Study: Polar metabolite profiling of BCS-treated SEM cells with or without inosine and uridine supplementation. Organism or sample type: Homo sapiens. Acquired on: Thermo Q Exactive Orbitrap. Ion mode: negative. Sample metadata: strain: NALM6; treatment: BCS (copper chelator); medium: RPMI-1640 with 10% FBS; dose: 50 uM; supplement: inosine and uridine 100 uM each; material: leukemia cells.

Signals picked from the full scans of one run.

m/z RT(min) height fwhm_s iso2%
476.085 6.41 1.3e6 17 -
320.043 6.41 1.1e6 17 -
475.089 6.41 3.6e5 22 -
143.109 6.41 1.8e5 59 -
719.037 6.41 1.6e5 16 -
235.046 6.41 1.6e5 31 -
402.060 6.41 1.6e5 30 -
126.906 6.41 1.6e5 15 -
137.026 6.41 1.3e5 31 -
170.047 6.41 1.0e5 9 -
75.009 6.43 1.6e6 10 -
88.004 6.43 1.4e6 15 -
217.036 6.43 4.7e5 38 -
398.058 6.43 4.2e5 21 -
294.993 6.43 3.5e5 45 -
191.013 6.43 3.2e5 7 -
169.009 6.43 3.1e5 89 -
214.036 6.43 1.9e5 20 -
766.543 6.43 1.5e5 38 -
129.032 6.43 1.5e5 32 -
571.076 6.43 1.3e5 8 -
108.004 6.43 1.1e5 13 -
151.996 6.43 8.8e4 5 -
523.074 6.45 1.0e6 32 -
245.971 6.45 7.1e5 5 -
261.981 6.45 6.9e5 5 -
231.990 6.45 6.6e5 5 -
479.085 6.45 6.2e5 35 -
408.059 6.45 5.8e5 5 -
200.018 6.45 5.6e5 5 -
427.053 6.45 5.5e5 3 -
321.985 6.45 5.5e5 6 -
140.983 6.45 4.8e5 6 -
435.078 6.45 4.7e5 5 -
205.987 6.45 4.5e5 6 -
593.117 6.45 4.2e5 23 -
233.982 6.45 3.9e5 6 -
213.992 6.45 3.4e5 3 -
395.995 6.45 2.7e5 14 -
277.995 6.45 2.0e5 12 -
171.989 6.45 2.0e5 19 -
375.038 6.45 1.9e5 6 -
322.047 6.45 1.8e5 20 -
189.053 6.45 1.4e5 27 -
345.083 6.45 1.3e5 13 -
171.140 6.45 1.0e5 13 -
139.995 6.45 9.9e4 7 -
173.035 6.45 9.2e4 8 -
87.009 6.47 1.6e6 8 -
215.020 6.47 1.4e6 14 28
243.051 6.47 1.2e6 31 -
401.057 6.47 7.8e5 36 -
419.065 6.47 4.4e5 14 -
522.077 6.47 2.9e5 28 -
477.088 6.47 2.3e5 20 -
85.004 6.47 1.8e5 35 -
418.067 6.47 1.3e5 13 -
474.086 6.47 1.2e5 20 -
226.040 6.47 1.0e5 10 -
538.085 6.47 9.9e4 6 -
131.036 6.49 1.2e6 15 -
141.021 6.49 1.0e6 32 -
575.107 6.49 6.7e5 13 -
71.014 6.49 6.3e5 5 -
421.054 6.49 4.0e5 15 -
424.053 6.49 3.9e5 19 -
504.066 6.49 3.0e5 19 -
223.046 6.49 2.5e5 28 -
574.111 6.49 2.2e5 12 -
225.041 6.49 2.2e5 36 -
420.058 6.49 1.6e5 8 -
505.064 6.51 1.3e6 21 -
201.041 6.51 1.3e6 40 -
382.063 6.51 5.5e5 23 -
295.885 6.51 3.6e5 14 -
381.032 6.51 2.8e5 23 -
145.052 6.51 2.4e5 17 -
297.883 6.51 2.2e5 39 -
391.068 6.51 1.9e5 31 -
378.970 6.51 1.6e5 25 -
262.057 6.51 1.5e5 24 -
291.974 6.51 1.2e5 12 -
403.555 6.53 4.3e5 16 -
520.075 6.53 2.2e5 15 -
505.103 6.53 1.8e5 20 -
173.094 6.53 1.6e5 15 -
409.026 6.53 1.5e5 15 -
152.982 6.53 1.4e5 29 -
212.975 6.53 9.0e4 16 -
257.031 6.55 5.6e5 17 -
191.057 6.55 2.4e5 17 -
478.088 6.55 2.1e5 27 -
441.052 6.55 1.4e5 14 -
487.054 6.55 1.2e5 7 -
848.607 6.55 1.1e5 31 -
139.024 6.55 1.1e5 8 -
233.067 6.55 9.4e4 9 -
431.063 6.55 8.9e4 9 -
196.980 6.57 6.2e5 5 -
390.049 6.57 6.1e5 24 -
331.048 6.57 5.4e5 24 -
625.951 6.57 4.8e5 13 -
260.981 6.57 4.8e5 6 -
433.043 6.57 4.5e5 14 -
230.990 6.57 4.3e5 6 -
212.076 6.57 4.1e5 75 -
351.979 6.57 3.6e5 7 -
808.122 6.57 3.3e5 20 -
352.971 6.57 2.7e5 13 -
326.188 6.57 2.6e5 80 -
395.015 6.57 2.1e5 14 -
152.037 6.57 1.7e5 31 -
100.986 6.57 1.6e5 30 -
207.030 6.57 1.5e5 24 -
549.986 6.57 1.3e5 14 -
521.059 6.57 1.2e5 7 -
767.546 6.57 1.0e5 12 -
405.060 6.57 9.5e4 7 -
139.991 6.59 4.4e5 6 -
153.993 6.59 3.3e5 23 -
375.038 6.59 2.1e5 14 -
221.031 6.59 2.0e5 21 -
451.090 6.59 1.6e5 23 -
227.202 6.59 1.5e5 37 -
199.171 6.59 1.4e5 35 -
96.009 6.59 1.3e5 30 -
135.988 6.59 1.1e5 7 -
517.211 6.59 1.1e5 17 -
249.025 6.59 1.0e5 19 -
138.003 6.61 7.5e5 21 -
170.995 6.61 3.6e5 17 -
422.003 6.61 3.1e5 35 -
229.036 6.61 2.3e5 20 -
127.041 6.61 2.1e5 23 -
291.008 6.61 1.9e5 22 -
503.085 6.61 1.6e5 15 -
340.204 6.61 1.5e5 32 -
393.981 6.61 1.4e5 15 -
368.966 6.61 1.0e5 9 -
432.047 6.61 9.0e4 14 -
87.009 6.63 1.8e6 17 -
405.084 6.63 7.4e5 15 -
425.057 6.63 6.9e5 15 -
292.067 6.63 1.7e5 36 -
322.998 6.63 1.7e5 8 -
443.067 6.63 1.5e5 13 -
131.000 6.63 9.1e4 7 -
226.997 6.64 1.2e6 27 -
88.004 6.64 1.1e6 6 -
173.083 6.64 4.5e5 12 -
349.058 6.64 3.7e5 28 -
325.998 6.64 3.1e5 23 -
151.998 6.64 2.3e5 16 -
391.088 6.64 1.8e5 30 -
584.977 6.64 1.7e5 16 -
493.100 6.64 1.7e5 16 -
164.040 6.64 1.0e5 12 -
403.060 6.66 2.3e5 16 -
404.086 6.66 2.1e5 15 -
251.997 6.66 1.6e5 17 -
361.077 6.66 1.5e5 30 -
202.045 6.66 9.5e4 10 -
331.067 6.68 3.3e5 19 -
347.043 6.68 1.8e5 25 -
164.990 6.68 1.6e5 31 -
412.078 6.68 1.5e5 9 -
144.008 6.68 1.3e5 19 -
116.984 6.68 1.3e5 28 -
509.095 6.68 1.2e5 8 -
393.067 6.68 1.1e5 22 -
99.009 6.70 1.8e6 7 -
228.994 6.70 4.1e5 14 -
465.105 6.70 3.0e5 12 -
230.067 6.70 2.2e5 27 -
151.998 6.70 2.2e5 6 -
379.088 6.70 2.2e5 28 -
394.080 6.70 2.1e5 13 -
397.080 6.70 1.9e5 10 -
393.049 6.70 1.6e5 16 -
389.073 6.70 1.3e5 22 -
393.084 6.70 1.3e5 8 -
135.972 6.70 1.3e5 6 -
203.057 6.70 1.0e5 10 -
395.063 6.72 1.8e6 9 -
88.004 6.72 1.8e6 14 -
379.069 6.72 7.0e5 13 -
394.068 6.72 5.0e5 8 -
413.074 6.72 5.0e5 9 -
399.095 6.72 3.7e5 9 -
410.075 6.72 2.6e5 7 -
409.079 6.72 2.0e5 13 -
267.072 6.72 1.9e5 15 -
378.073 6.72 1.6e5 14 -
165.021 6.72 1.6e5 31 -
284.268 6.72 1.6e5 36 -
435.095 6.72 1.1e5 12 -
167.022 6.74 8.7e5 16 -
71.014 6.74 7.4e5 17 -
378.048 6.74 5.4e5 23 -
377.053 6.74 3.5e5 22 -
820.574 6.74 3.3e5 42 -
383.064 6.74 3.1e5 12 -
383.100 6.74 2.8e5 8 -
263.041 6.74 2.4e5 22 -
432.083 6.74 2.3e5 12 -
377.072 6.74 2.0e5 17 -
387.078 6.74 1.7e5 7 -
421.079 6.74 1.7e5 17 -
155.036 6.74 1.2e5 10 -
466.088 6.74 1.1e5 7 -
350.054 6.76 8.0e5 22 -
323.079 6.76 7.6e5 12 -
351.074 6.76 7.4e5 15 -
449.074 6.76 7.0e5 22 -
433.079 6.76 6.2e5 25 -
437.074 6.76 2.7e5 49 -
134.049 6.76 1.3e5 10 -
139.024 6.76 9.7e4 7 -
353.053 6.78 1.7e6 53 -
365.053 6.78 1.5e6 10 -
249.042 6.78 1.1e6 28 -
366.073 6.78 1.0e6 18 -
277.037 6.78 8.1e5 13 -
369.085 6.78 6.9e5 8 -
352.057 6.78 4.2e5 54 -
364.054 6.78 3.0e5 31 -
248.046 6.78 2.6e5 23 -
322.083 6.78 2.3e5 17 -
448.077 6.78 2.0e5 22 -
82.030 6.78 1.3e5 25 -
439.090 6.78 1.3e5 10 -
338.078 6.80 1.2e6 10 -
178.993 6.80 2.1e5 37 -
368.088 6.80 2.1e5 8 -
276.041 6.80 1.6e5 17 -
367.973 6.80 1.6e5 30 -
137.106 6.80 1.3e5 8 -
664.119 6.82 1.0e6 15 -
98.025 6.82 2.9e5 77 -
846.591 6.82 1.7e5 39 -
397.008 6.82 1.3e5 6 -
434.083 6.82 1.0e5 12 -
790.941 6.84 1.8e6 3 -
477.069 6.84 6.0e5 34 -
201.053 6.84 4.8e5 20 -
792.937 6.84 4.0e5 5 -
641.017 6.84 2.8e5 10 -
229.959 6.84 2.5e5 23 -
606.974 6.84 2.4e5 9 -
95.980 6.84 2.0e5 62 -
200.018 6.84 1.8e5 13 -
262.018 6.84 1.8e5 8 -
184.980 6.84 1.7e5 16 -
321.985 6.84 1.7e5 6 -
138.970 6.84 1.4e5 5 -
75.009 6.86 1.7e6 10 -
380.064 6.86 9.8e5 5 -
396.970 6.86 9.7e5 8 -
380.052 6.86 9.0e5 9 -
410.960 6.86 5.3e5 6 -
495.079 6.86 4.4e5 22 -
291.083 6.86 4.0e5 16 -
185.970 6.86 3.3e5 16 -
353.008 6.86 3.1e5 16 -
153.032 6.86 2.6e5 67 -
350.078 6.86 2.5e5 12 -
352.069 6.86 2.1e5 16 -
154.964 6.86 1.9e5 17 -
369.074 6.86 1.7e5 9 -
321.064 6.86 1.5e5 23 -
146.019 6.86 1.3e5 17 -
111.021 6.86 1.2e5 16 -
87.009 6.88 1.7e6 8 -
312.172 6.88 2.9e5 49 -
145.032 6.88 1.8e5 9 -
234.062 6.88 1.7e5 39 -
148.995 6.88 1.4e5 37 -
91.022 6.88 1.4e5 23 -
336.061 6.90 1.8e6 25 -
279.068 6.90 4.0e5 8 -
322.994 6.90 3.8e5 20 -
157.125 6.90 3.7e5 53 -
247.027 6.90 2.7e5 21 -
135.014 6.90 2.1e5 6 -
135.048 6.90 2.0e5 5 -
163.003 6.90 1.8e5 20 -
821.577 6.90 1.8e5 42 -
127.022 6.90 1.4e5 20 -
211.002 6.91 1.8e6 16 -
157.013 6.91 4.1e5 21 -
162.972 6.91 3.9e5 10 -
459.044 6.91 3.9e5 14 -
271.067 6.91 2.4e5 13 -
293.069 6.91 2.2e5 17 -
177.032 6.91 2.0e5 54 -
371.029 6.91 1.9e5 13 -
391.000 6.91 1.9e5 8 -
199.992 6.91 1.6e5 8 -
338.973 6.91 1.6e5 18 -
351.056 6.91 1.5e5 30 -
108.005 6.91 1.5e5 25 -
299.062 6.93 9.2e5 15 -
307.033 6.93 5.0e5 23 -
106.997 6.93 4.0e5 15 -
370.016 6.93 3.3e5 21 -
338.051 6.93 2.5e5 22 -
306.901 6.93 2.1e5 5 -
348.055 6.93 1.8e5 10 -
198.987 6.93 1.7e5 14 -
349.039 6.95 1.6e6 18 -
71.014 6.95 1.4e6 10 -
101.005 6.95 4.4e5 12 -
86.025 6.95 4.2e5 44 -
329.073 6.95 4.2e5 15 -
325.058 6.95 3.8e5 21 -
354.068 6.95 3.3e5 23 -
203.038 6.95 2.5e5 25 -
394.009 6.95 2.5e5 24 -
351.002 6.95 2.5e5 16 -
354.057 6.95 2.2e5 10 -
273.073 6.95 1.9e5 30 -
336.327 6.95 1.9e5 24 -
248.973 6.95 1.6e5 60 -
335.205 6.95 1.5e5 14 -
315.033 6.95 1.4e5 12 -
291.053 6.97 9.5e5 31 -
174.014 6.97 8.4e5 27 -
515.034 6.97 5.1e5 13 -
446.990 6.97 5.0e5 17 -
323.008 6.97 4.2e5 17 -
179.057 6.97 4.1e5 36 -
279.069 6.97 3.8e5 10 -
322.001 6.97 3.1e5 21 -
256.237 6.97 2.5e5 57 -
85.009 6.97 1.8e5 23 -
205.160 6.97 1.6e5 75 -
149.047 6.97 1.3e5 20 -
163.032 6.99 1.5e6 22 -
135.026 6.99 1.3e6 15 -
487.040 6.99 8.9e5 12 -
163.017 6.99 7.0e5 25 -
418.995 6.99 5.9e5 17 -
373.062 6.99 3.9e5 15 -
161.027 6.99 2.5e5 35 -
76.764 6.99 2.0e5 23 -
135.015 6.99 2.0e5 14 -
135.021 6.99 1.9e5 18 -
313.023 7.01 6.4e5 16 -
376.050 7.01 3.5e5 29 -
185.007 7.01 2.5e5 14 -
226.040 7.01 1.4e5 21 -
163.019 7.03 1.5e6 18 -
163.020 7.03 1.1e6 12 -
356.055 7.03 3.8e5 27 -
141.020 7.03 3.2e5 12 -
167.990 7.03 1.8e5 25 -
175.014 7.03 1.8e5 25 -
292.067 7.03 1.6e5 14 -
397.008 7.03 1.5e5 24 -
87.009 7.05 1.8e6 9 -
189.041 7.05 1.1e6 28 -
190.032 7.05 1.9e5 15 -
190.041 7.05 1.8e5 10 -
88.040 7.07 1.8e6 28 -
310.056 7.07 2.4e5 18 -
193.009 7.07 2.0e5 22 -
116.037 7.07 1.8e5 19 -
163.046 7.07 1.8e5 13 -
162.971 7.09 4.3e5 13 -
101.005 7.09 3.8e5 10 -
134.990 7.09 3.6e5 7 -
85.010 7.09 3.1e5 20 -
422.996 7.09 2.4e5 23 -
163.012 7.09 2.4e5 24 -
275.002 7.09 2.3e5 17 -
382.063 7.09 2.1e5 14 -
322.980 7.09 1.8e5 16 -
437.074 7.09 1.6e5 16 -
364.055 7.09 1.2e5 20 -
210.034 7.09 1.2e5 9 -
166.055 7.11 4.1e5 21 -
320.062 7.11 3.9e5 29 -
290.056 7.11 2.8e5 15 -
324.098 7.11 2.7e5 16 -
81.046 7.11 2.0e5 64 -
83.762 7.11 1.5e5 24 -
185.010 7.13 2.7e5 8 -
394.991 7.13 2.7e5 20 -
361.057 7.13 1.8e5 24 -
333.063 7.13 1.8e5 13 -
340.204 7.13 1.6e5 14 -
363.056 7.13 1.6e5 8 -
353.037 7.13 1.6e5 23 -
96.009 7.13 1.4e5 21 -
199.171 7.13 1.4e5 27 -
143.073 7.13 1.3e5 13 -
216.052 7.15 2.3e5 18 -
363.074 7.15 1.3e5 8 -
142.016 7.15 1.3e5 16 -
100.012 7.15 1.0e5 10 -
